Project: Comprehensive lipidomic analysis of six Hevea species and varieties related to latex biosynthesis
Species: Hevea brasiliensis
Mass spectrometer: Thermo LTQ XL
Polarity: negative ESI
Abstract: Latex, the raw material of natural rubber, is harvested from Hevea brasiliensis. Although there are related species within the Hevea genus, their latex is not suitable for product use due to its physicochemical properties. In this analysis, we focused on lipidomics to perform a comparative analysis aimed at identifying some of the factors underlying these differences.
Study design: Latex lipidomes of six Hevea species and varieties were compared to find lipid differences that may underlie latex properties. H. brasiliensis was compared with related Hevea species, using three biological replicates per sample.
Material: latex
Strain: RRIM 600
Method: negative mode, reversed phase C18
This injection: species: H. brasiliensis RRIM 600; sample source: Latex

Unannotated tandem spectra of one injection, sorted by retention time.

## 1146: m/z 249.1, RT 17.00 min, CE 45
ProductMz	112.6	122.6	130.5	141.7	176.2
RelativeIntensity	676	823	631	762	999

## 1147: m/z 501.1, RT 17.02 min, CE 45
ProductMz	101.6	110.6	184.2	203.3	216.4	316.8	354.2	501.1
RelativeIntensity	223	192	208	230	233	199	221	999

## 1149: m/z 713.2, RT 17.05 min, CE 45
ProductMz	127.2	127.6	147.0	183.6	189.9	242.4	242.4	310.2	327.7	510.5	647.6	669.2	713.2
RelativeIntensity	275	287	285	301	249	288	257	264	313	332	262	554	999

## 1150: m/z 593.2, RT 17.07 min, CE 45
ProductMz	120.6	131.2	142.9	144.4	155.1	157.9	176.4	199.6	215.6	222.6	399.6	454.0	466.3	593.2
RelativeIntensity	356	280	298	303	359	326	332	286	315	303	325	283	300	999

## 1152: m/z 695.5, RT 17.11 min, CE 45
ProductMz	129.1	159.4	164.5	165.3	170.1	178.5	230.0	253.3	266.4	279.2	309.9	371.0	415.2	695.5
RelativeIntensity	182	184	225	164	200	175	204	196	182	435	202	183	282	999

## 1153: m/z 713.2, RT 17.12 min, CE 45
ProductMz	107.7	116.4	124.8	129.7	225.2	263.7	344.3	399.2	425.0	437.0	555.1	557.4	669.2	713.2
RelativeIntensity	387	349	347	385	344	327	343	311	301	378	332	284	554	999

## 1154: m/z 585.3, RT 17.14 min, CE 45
ProductMz	100.1	109.4	112.2	133.6	138.3	153.0	159.1	160.1	217.5	258.1	278.2	304.3	387.4	532.3
RelativeIntensity	401	430	435	394	383	423	999	398	382	386	408	426	402	395

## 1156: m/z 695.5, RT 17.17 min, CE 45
ProductMz	101.5	144.4	171.5	196.6	254.5	279.2	335.0	359.9	383.0	406.7	462.9	530.8	540.5	695.5
RelativeIntensity	201	246	195	194	192	438	209	221	200	209	230	194	224	999

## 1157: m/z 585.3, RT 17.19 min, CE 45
ProductMz	102.4	106.5	129.3	159.1	162.1	189.8	208.8	236.8	267.1	279.9	297.9	301.2	560.5	585.3
RelativeIntensity	601	611	612	999	659	783	588	686	722	576	657	616	619	820

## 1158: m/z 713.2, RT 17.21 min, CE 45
ProductMz	115.8	144.4	167.1	172.2	227.0	296.6	304.3	380.6	544.8	562.5	627.2	669.2	693.9	713.2
RelativeIntensity	232	284	261	232	285	285	232	254	256	239	264	337	285	999

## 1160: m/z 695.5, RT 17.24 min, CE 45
ProductMz	108.7	147.6	205.6	214.1	261.3	279.2	299.8	448.6	500.1	606.8	626.1	677.6	695.5
RelativeIntensity	380	305	381	287	340	999	326	378	323	315	332	349	869

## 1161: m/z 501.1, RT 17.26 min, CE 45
ProductMz	116.5	129.4	182.8	183.6	213.6	255.0	293.0	306.1	325.3	382.0	388.8	418.3	467.4	501.1
RelativeIntensity	409	389	396	385	465	408	383	403	369	413	367	379	392	999

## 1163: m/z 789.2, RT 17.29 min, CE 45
ProductMz	104.8	129.9	156.9	190.6	195.2	201.8	212.5	288.9	312.6	318.3	327.3	363.0	760.0	789.2
RelativeIntensity	290	307	278	324	280	296	299	274	294	276	282	313	273	999

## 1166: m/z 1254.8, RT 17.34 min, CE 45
ProductMz	116.3	141.4	183.1	259.3	387.3	418.3	479.5	609.2	640.7	1013.5	1129.3	1232.5
RelativeIntensity	719	785	834	830	793	651	792	718	755	669	999	739

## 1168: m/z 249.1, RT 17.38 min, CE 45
ProductMz	104.8	116.0	138.1	152.2	200.9	225.8	242.2
RelativeIntensity	818	827	691	707	765	999	764

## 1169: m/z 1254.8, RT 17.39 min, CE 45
ProductMz	111.0	136.1	210.1	237.2	317.8	426.0	557.9	602.0	684.7	704.5	1003.8	1017.6	1129.3	1241.9
RelativeIntensity	719	627	705	745	654	734	644	632	613	647	643	660	999	619

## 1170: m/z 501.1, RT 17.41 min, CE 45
ProductMz	102.1	115.5	118.3	138.3	143.6	145.8	166.0	174.7	180.4	224.3	239.7	340.4	457.5	501.1
RelativeIntensity	422	441	404	418	482	395	410	480	470	440	418	468	447	999

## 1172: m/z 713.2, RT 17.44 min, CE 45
ProductMz	139.2	148.8	236.4	250.8	259.9	262.8	364.0	365.7	372.8	418.6	497.9	584.1	669.2	713.2
RelativeIntensity	210	201	271	206	200	357	219	215	198	219	204	227	270	999

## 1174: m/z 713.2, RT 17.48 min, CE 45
ProductMz	113.1	116.8	127.8	132.4	138.0	138.8	159.3	207.6	220.8	592.5	610.8	669.2	692.0	713.2
RelativeIntensity	228	249	264	304	235	263	229	240	310	240	244	386	245	999

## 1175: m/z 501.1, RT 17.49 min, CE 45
ProductMz	112.7	121.0	164.2	174.3	192.4	194.4	216.9	226.5	240.1	249.9	252.8	462.8	480.3	501.1
RelativeIntensity	289	245	267	307	350	270	284	263	243	257	252	299	316	999

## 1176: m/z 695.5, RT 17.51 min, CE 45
ProductMz	114.4	133.1	145.2	187.8	338.4	410.0	414.3	433.5	435.1	489.4	533.5	573.9	622.6	633.0
RelativeIntensity	864	773	776	888	783	836	860	883	825	825	788	931	809	999

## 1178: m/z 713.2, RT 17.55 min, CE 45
ProductMz	101.6	112.3	121.7	148.7	150.7	161.6	232.3	310.2	435.7	465.9	520.3	669.2	713.2
RelativeIntensity	310	249	265	264	250	331	285	278	249	246	296	422	999

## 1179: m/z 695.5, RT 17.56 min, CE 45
ProductMz	116.1	133.8	145.2	182.1	187.5	207.4	216.7	241.0	241.6	277.7	412.2	543.1	672.0	695.5
RelativeIntensity	770	717	762	792	762	716	748	737	829	811	966	999	888	835

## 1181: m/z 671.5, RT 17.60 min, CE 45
ProductMz	101.0	102.5	125.2	129.5	146.6	153.7	212.4	255.2	272.9	279.2	292.5	447.9	469.3	671.5
RelativeIntensity	234	295	235	287	253	242	289	377	282	291	237	264	230	999

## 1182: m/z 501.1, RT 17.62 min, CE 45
ProductMz	100.7	102.0	131.5	141.4	186.0	222.2	236.3	260.9	290.8	379.4	402.4	501.1
RelativeIntensity	269	224	210	236	238	239	256	236	239	339	250	999

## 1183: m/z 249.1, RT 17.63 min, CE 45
ProductMz	115.9	118.3	136.2	147.6	156.1	156.4	162.5	172.6	186.5	199.6
RelativeIntensity	982	907	921	803	938	990	987	934	999	915

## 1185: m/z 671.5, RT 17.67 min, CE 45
ProductMz	106.2	117.3	123.7	164.5	167.8	192.6	220.2	258.6	336.1	336.8	409.2	497.6	615.1	671.5
RelativeIntensity	294	288	306	313	293	331	309	343	297	335	313	301	289	999

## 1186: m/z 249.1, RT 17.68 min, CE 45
ProductMz	106.9	107.3	107.7	154.0	156.2	179.0	199.3	218.9
RelativeIntensity	931	868	830	855	999	961	919	800

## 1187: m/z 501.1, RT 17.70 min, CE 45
ProductMz	106.4	106.6	113.7	120.9	139.5	210.1	231.1	268.6	276.5	301.0	443.8	501.1
RelativeIntensity	257	247	280	269	248	248	271	259	259	250	258	999

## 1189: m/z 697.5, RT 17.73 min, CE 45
ProductMz	105.2	110.5	153.0	166.0	170.2	233.0	279.2	281.2	338.8	415.2	417.2	466.1	573.5	697.5
RelativeIntensity	76	79	152	71	75	70	325	432	73	117	129	74	75	999

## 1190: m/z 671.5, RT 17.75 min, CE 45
ProductMz	128.0	170.0	222.6	255.2	324.0	390.7	391.1	438.2	462.3	482.5	557.1	559.4	597.1	671.5
RelativeIntensity	230	256	275	529	281	248	252	263	250	314	251	285	357	999

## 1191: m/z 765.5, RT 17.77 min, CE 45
ProductMz	114.9	153.8	208.1	231.6	256.4	307.3	416.4	418.8	448.2	464.0	555.2	688.3	760.7	765.5
RelativeIntensity	523	549	511	546	518	520	504	547	506	543	538	579	546	999

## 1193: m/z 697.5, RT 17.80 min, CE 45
ProductMz	100.3	121.4	139.0	153.0	165.5	233.0	279.2	281.2	281.7	410.5	415.2	417.2	540.9	697.5
RelativeIntensity	61	60	59	143	62	60	167	213	68	58	96	76	63	999

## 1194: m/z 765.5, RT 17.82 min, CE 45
ProductMz	101.4	122.4	131.2	181.2	211.8	276.6	345.1	365.6	402.2	420.8	505.9	619.8	697.5	765.4
RelativeIntensity	453	440	496	463	499	460	481	456	452	562	457	577	869	999

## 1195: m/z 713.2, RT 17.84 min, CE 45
ProductMz	107.1	107.5	127.9	152.8	167.9	173.1	190.1	192.0	211.0	340.7	454.2	466.8	567.9	713.2
RelativeIntensity	236	212	214	259	240	230	214	200	229	216	243	217	238	999

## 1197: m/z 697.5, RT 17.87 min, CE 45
ProductMz	112.5	158.3	239.4	271.4	272.5	279.2	281.2	415.2	417.2	427.5	464.3	476.6	484.1	697.5
RelativeIntensity	91	91	104	99	85	306	347	122	123	83	105	98	84	999

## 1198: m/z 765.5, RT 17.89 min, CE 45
ProductMz	116.0	130.7	166.2	223.3	246.7	289.2	329.9	426.7	432.4	460.6	467.4	639.7	721.7	765.5
RelativeIntensity	765	857	761	833	748	786	751	826	736	999	788	737	801	937

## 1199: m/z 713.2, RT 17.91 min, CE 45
ProductMz	117.5	120.1	122.1	122.9	129.6	133.3	139.2	236.7	321.8	500.9	604.3	655.5	669.2	713.2
RelativeIntensity	312	318	328	300	375	335	372	363	327	337	398	364	662	999

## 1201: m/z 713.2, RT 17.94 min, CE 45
ProductMz	100.4	102.2	105.5	137.8	137.8	146.0	177.8	224.2	242.8	295.2	312.4	458.0	669.2	713.2
RelativeIntensity	242	237	244	267	246	242	244	239	233	236	278	295	430	999

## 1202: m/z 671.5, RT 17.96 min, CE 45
ProductMz	100.7	117.4	122.2	128.8	146.2	169.5	233.1	407.5
RelativeIntensity	858	866	976	925	929	884	935	999

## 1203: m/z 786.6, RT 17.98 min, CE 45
ProductMz	104.2	156.4	178.6	188.5	190.9	258.8	379.7	492.1	735.8
RelativeIntensity	777	854	999	888	938	933	804	872	891

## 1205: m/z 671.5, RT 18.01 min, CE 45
ProductMz	102.4	119.6	135.4	137.3	138.8	182.1	214.2	236.1	405.9	425.0	492.0	559.6	671.5
RelativeIntensity	332	405	396	421	366	385	449	403	370	372	378	341	999

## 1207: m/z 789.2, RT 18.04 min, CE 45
ProductMz	111.3	113.4	150.5	169.9	175.3	177.9	210.6	223.0	247.1	316.8	321.2	365.4	720.4	789.2
RelativeIntensity	305	296	282	324	287	288	304	285	335	310	310	292	340	999

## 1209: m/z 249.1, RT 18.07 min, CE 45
ProductMz	111.0	114.6	134.4	145.0	166.5	190.9	193.0	205.6	208.6	249.1
RelativeIntensity	320	318	345	360	345	373	359	306	329	999

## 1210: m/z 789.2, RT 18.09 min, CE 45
ProductMz	107.3	110.6	114.8	121.6	146.4	172.8	188.1	236.5	238.2	246.6	371.8	553.3	789.2
RelativeIntensity	322	330	361	374	345	358	389	394	346	345	341	320	999

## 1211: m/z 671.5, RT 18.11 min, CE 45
ProductMz	105.4	106.3	106.3	110.2	146.7	155.4	186.9	329.7	558.0
RelativeIntensity	692	632	585	712	799	740	695	999	863

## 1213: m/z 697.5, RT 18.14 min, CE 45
ProductMz	106.1	143.6	148.1	168.1	173.7	238.3	250.0	281.2	306.6	372.2	415.2	638.0	667.2	697.5
RelativeIntensity	160	144	149	141	141	135	154	190	154	153	143	138	131	999

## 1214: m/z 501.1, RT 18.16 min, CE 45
ProductMz	106.0	108.0	108.8	158.5	202.7	216.1	253.4	287.6	370.3	419.6	501.1
RelativeIntensity	451	402	463	389	429	424	397	387	429	525	999

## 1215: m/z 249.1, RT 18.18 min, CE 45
ProductMz	105.1	140.1	152.1	157.1	158.7	200.1	204.3	209.5	246.7
RelativeIntensity	882	958	783	843	890	989	999	910	992

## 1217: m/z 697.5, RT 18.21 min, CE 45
ProductMz	111.7	114.1	116.4	125.5	193.7	227.2	242.5	279.2	281.2	329.1	382.9	452.3	570.4	697.5
RelativeIntensity	219	204	207	199	226	196	200	656	391	212	222	201	226	999

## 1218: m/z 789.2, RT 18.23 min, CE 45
ProductMz	101.4	128.8	153.8	214.1	222.8	271.3	289.5	326.2	340.9	390.5	538.3	712.7	729.9	789.2
RelativeIntensity	222	265	284	244	272	247	261	270	228	267	320	326	256	999

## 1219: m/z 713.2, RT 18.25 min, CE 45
ProductMz	113.6	119.3	175.4	189.6	200.6	200.8	220.4	253.8	280.2	409.5	437.0	669.2	701.3	713.2
RelativeIntensity	346	330	343	350	343	353	426	332	366	378	337	566	357	999

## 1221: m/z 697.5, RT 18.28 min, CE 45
ProductMz	102.9	120.0	212.3	289.6	343.2	346.5	655.8	697.5
RelativeIntensity	244	221	251	225	251	241	296	999

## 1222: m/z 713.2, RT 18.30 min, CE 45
ProductMz	102.9	143.8	176.7	184.9	197.0	209.3	220.6	282.8	301.3	322.9	491.8	581.0	669.2	713.2
RelativeIntensity	234	222	204	230	277	227	244	209	246	215	219	227	485	999

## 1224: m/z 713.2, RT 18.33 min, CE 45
ProductMz	107.4	127.4	142.2	162.6	172.2	180.9	192.4	203.1	239.9	341.5	482.6	669.2	710.9	713.2
RelativeIntensity	176	233	179	225	167	169	169	175	180	200	168	238	193	999

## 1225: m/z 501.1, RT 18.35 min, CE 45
ProductMz	111.7	129.5	134.3	148.6	158.0	162.3	215.6	223.5	230.9	303.8	321.1	336.2	340.4	501.1
RelativeIntensity	352	340	455	363	310	337	341	326	352	375	332	315	311	999

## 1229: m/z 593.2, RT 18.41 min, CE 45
ProductMz	100.2	161.0	162.8	185.4	186.9	189.5	197.4	205.5	264.1	475.3	593.2
RelativeIntensity	394	331	361	331	369	346	411	419	418	400	999

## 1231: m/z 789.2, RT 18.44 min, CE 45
ProductMz	103.1	114.9	116.3	127.8	132.7	166.6	166.6	240.5	310.1	352.2	789.2
RelativeIntensity	208	195	194	195	169	173	179	211	189	177	999

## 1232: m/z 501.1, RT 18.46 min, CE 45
ProductMz	102.4	111.2	116.4	139.0	160.6	168.6	177.8	182.9	184.4	198.9	297.8	351.6	442.8	501.1
RelativeIntensity	229	218	285	260	233	277	231	254	271	224	231	263	221	999

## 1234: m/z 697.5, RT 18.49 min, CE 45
ProductMz	112.5	120.6	152.9	173.7	182.1	208.1	231.7	242.5	406.6	525.6	559.4	697.5
RelativeIntensity	351	312	420	368	364	407	352	441	316	456	316	999

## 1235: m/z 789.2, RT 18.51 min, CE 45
ProductMz	100.4	121.2	156.9	169.3	272.3	291.2	337.2	477.8	494.5	537.0	541.9	571.1	771.5	789.2
RelativeIntensity	184	178	177	194	197	206	210	210	196	230	214	182	180	999

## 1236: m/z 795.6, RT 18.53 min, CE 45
ProductMz	103.2	106.3	109.4	122.7	151.0	158.2	349.5	388.2	392.8	490.9	509.6	720.7	786.1	795.6
RelativeIntensity	835	759	789	807	725	856	817	802	801	761	771	894	823	999

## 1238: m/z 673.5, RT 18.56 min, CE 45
ProductMz	122.2	128.2	131.4	136.8	151.4	252.9	255.2	293.3	333.8	378.8	391.2	398.8	477.7	673.5
RelativeIntensity	357	375	338	341	326	384	643	340	352	353	596	328	384	999

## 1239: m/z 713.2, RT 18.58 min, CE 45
ProductMz	106.2	107.9	127.7	132.7	133.5	150.9	171.0	298.1	323.1	467.3	557.6	663.1	669.2	713.2
RelativeIntensity	244	225	235	222	228	245	251	262	227	230	229	215	468	999

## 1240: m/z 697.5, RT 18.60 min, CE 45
ProductMz	101.8	104.2	106.9	109.2	116.3	160.5	225.0	255.8	269.4	270.9	350.5	400.5	449.4	697.5
RelativeIntensity	520	579	540	523	539	575	491	650	500	537	534	663	533	999

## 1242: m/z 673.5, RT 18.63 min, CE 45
ProductMz	104.2	106.9	107.0	113.3	132.6	141.1	152.5	178.7	203.5	255.2	296.2	299.6	385.2	673.5
RelativeIntensity	284	264	260	239	235	242	244	260	286	447	241	244	234	999

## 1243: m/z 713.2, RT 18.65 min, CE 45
ProductMz	101.1	114.0	139.0	154.0	186.6	355.6	394.5	446.3	501.5	572.8	623.4	669.2	686.5	713.2
RelativeIntensity	209	234	239	211	236	208	221	206	228	223	214	401	276	999

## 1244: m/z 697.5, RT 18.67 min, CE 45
ProductMz	107.1	123.0	142.3	178.6	182.1	185.9	225.1	243.7	267.7	326.3	428.4	578.8	632.0	697.5
RelativeIntensity	348	352	403	367	353	346	375	375	358	353	369	367	350	999

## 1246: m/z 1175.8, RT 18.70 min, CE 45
ProductMz	101.5	108.4	149.2	167.3	172.5	195.6	360.0	521.3	547.3	637.5	739.4	908.0	957.6	1175.8
RelativeIntensity	87	99	88	94	105	86	91	78	82	88	156	104	299	999

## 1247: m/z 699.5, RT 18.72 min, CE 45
ProductMz	153.0	159.4	163.9	194.0	203.1	236.4	281.2	282.3	288.3	314.5	417.2	488.4	536.5	699.5
RelativeIntensity	174	178	140	146	139	135	868	155	139	158	398	170	135	999

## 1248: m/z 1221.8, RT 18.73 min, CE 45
ProductMz	164.1	171.4	172.9	173.3	245.8	339.4	352.0	437.1	457.5	558.1	916.1	1059.2	1066.1	1129.4
RelativeIntensity	894	980	814	971	853	848	826	835	878	838	837	823	903	999

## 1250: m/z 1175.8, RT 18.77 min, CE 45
ProductMz	176.1	203.7	259.8	282.8	366.5	436.1	521.3	546.5	628.2	739.4	916.7	957.6	1129.3	1175.8
RelativeIntensity	77	84	85	77	77	98	93	77	86	259	89	275	116	999

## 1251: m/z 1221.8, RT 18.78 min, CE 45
ProductMz	102.6	107.4	130.6	153.4	283.6	324.7	359.8	366.9	377.7	380.4	507.0	737.3	824.0	1129.3
RelativeIntensity	698	744	869	663	621	677	638	685	646	723	757	653	637	999

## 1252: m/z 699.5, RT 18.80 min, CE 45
ProductMz	101.7	138.9	153.0	155.9	169.7	269.4	281.2	417.2	435.3	445.5	501.8	697.3	697.5	699.5
RelativeIntensity	67	68	105	66	67	66	464	368	77	74	69	73	167	999

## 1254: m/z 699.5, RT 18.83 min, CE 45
ProductMz	116.5	132.2	153.0	156.0	173.0	197.2	260.1	269.6	278.6	280.1	281.2	417.2	607.3	699.5
RelativeIntensity	102	98	180	123	98	103	106	115	101	101	515	267	122	999

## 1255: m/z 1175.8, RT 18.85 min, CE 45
ProductMz	105.0	120.2	132.5	136.3	155.6	183.0	206.0	437.7	690.9	697.4	739.4	957.6	1129.3	1175.8
RelativeIntensity	162	172	165	169	162	182	181	173	195	161	273	299	242	999

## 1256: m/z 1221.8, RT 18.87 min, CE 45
ProductMz	186.6	187.4	225.5	234.0	371.5	397.9	519.5	576.5	589.1	660.2	969.2	1129.3	1146.0	1165.3
RelativeIntensity	641	669	656	672	689	856	654	704	717	647	756	999	790	734

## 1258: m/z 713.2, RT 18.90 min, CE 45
ProductMz	104.4	104.5	114.2	120.1	232.1	339.1	371.7	444.8	517.0	521.6	638.2	668.3	669.2	713.2
RelativeIntensity	221	209	259	215	232	216	222	214	215	213	226	212	404	999

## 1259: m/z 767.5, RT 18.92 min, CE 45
ProductMz	102.1	111.6	113.5	161.6	173.6	274.7	287.1	401.2	443.0	460.2	496.1	699.5	758.2	767.5
RelativeIntensity	555	463	636	504	480	513	473	461	473	463	700	917	498	999

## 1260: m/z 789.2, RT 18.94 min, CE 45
ProductMz	100.1	121.5	123.4	132.6	192.1	195.5	216.3	229.2	238.9	298.4	348.3	584.3	642.6	789.2
RelativeIntensity	198	163	197	182	172	180	196	206	185	159	182	221	183	999

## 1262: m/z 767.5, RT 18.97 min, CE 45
ProductMz	139.6	153.4	165.9	168.5	190.0	190.5	197.9	275.2	334.2	433.7	526.5	609.3	699.5	767.5
RelativeIntensity	761	700	713	689	710	676	859	793	658	681	691	656	818	999

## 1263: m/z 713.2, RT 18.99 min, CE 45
ProductMz	100.8	103.1	110.1	141.5	149.0	156.8	185.0	254.1	323.4	488.3	495.3	669.2	670.2	713.2
RelativeIntensity	237	230	228	231	241	236	271	231	226	240	296	401	273	999

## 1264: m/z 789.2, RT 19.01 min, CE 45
ProductMz	122.7	128.8	145.3	160.0	160.8	180.7	189.5	252.9	306.1	349.1	384.6	436.7	528.3	789.2
RelativeIntensity	203	214	230	193	238	195	221	197	243	227	202	205	202	999

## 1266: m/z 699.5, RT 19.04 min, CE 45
ProductMz	110.5	128.9	153.0	220.7	279.2	281.2	283.3	307.4	366.8	415.3	417.2	419.3	569.9	699.5
RelativeIntensity	77	80	170	77	108	294	448	112	79	80	140	231	78	999

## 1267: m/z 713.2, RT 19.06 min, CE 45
ProductMz	135.4	161.9	169.7	201.1	202.1	203.0	203.1	203.3	246.1	338.0	464.9	573.9	669.2	713.2
RelativeIntensity	277	270	272	251	252	315	279	272	271	270	265	258	702	999

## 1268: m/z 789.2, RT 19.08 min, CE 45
ProductMz	100.6	118.0	122.4	127.7	151.8	160.3	211.8	258.7	424.8	428.4	565.2	604.7	696.4	789.2
RelativeIntensity	204	208	197	210	190	228	246	203	230	194	194	225	201	999

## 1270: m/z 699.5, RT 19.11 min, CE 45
ProductMz	129.1	149.1	153.0	279.2	281.2	283.3	302.2	306.2	337.5	349.6	396.4	419.3	571.2	699.5
RelativeIntensity	100	88	202	143	279	313	102	88	124	94	88	135	93	999

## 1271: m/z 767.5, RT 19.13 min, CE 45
ProductMz	112.8	185.9	214.7	225.8	248.3	287.8	302.1	382.0	471.4	670.7	675.9	699.5	718.8	767.5
RelativeIntensity	587	567	561	609	573	570	685	548	618	665	603	761	579	999

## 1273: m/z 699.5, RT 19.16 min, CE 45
ProductMz	111.0	153.0	270.8	279.2	281.2	283.3	341.0	410.5	417.2	419.3	538.4	585.7	697.5	699.5
RelativeIntensity	115	151	111	205	215	389	122	118	209	128	111	130	184	999

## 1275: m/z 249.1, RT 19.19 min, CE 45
ProductMz	105.1	110.7	124.4	138.4	156.8	178.7	238.5
RelativeIntensity	890	793	999	845	843	847	890

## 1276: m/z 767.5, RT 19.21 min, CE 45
ProductMz	107.6	127.6	139.9	163.9	174.6	175.1	370.6	418.7	440.3	453.7	477.9	580.2	679.9	708.6
RelativeIntensity	811	840	672	707	690	784	679	712	725	781	941	700	880	999
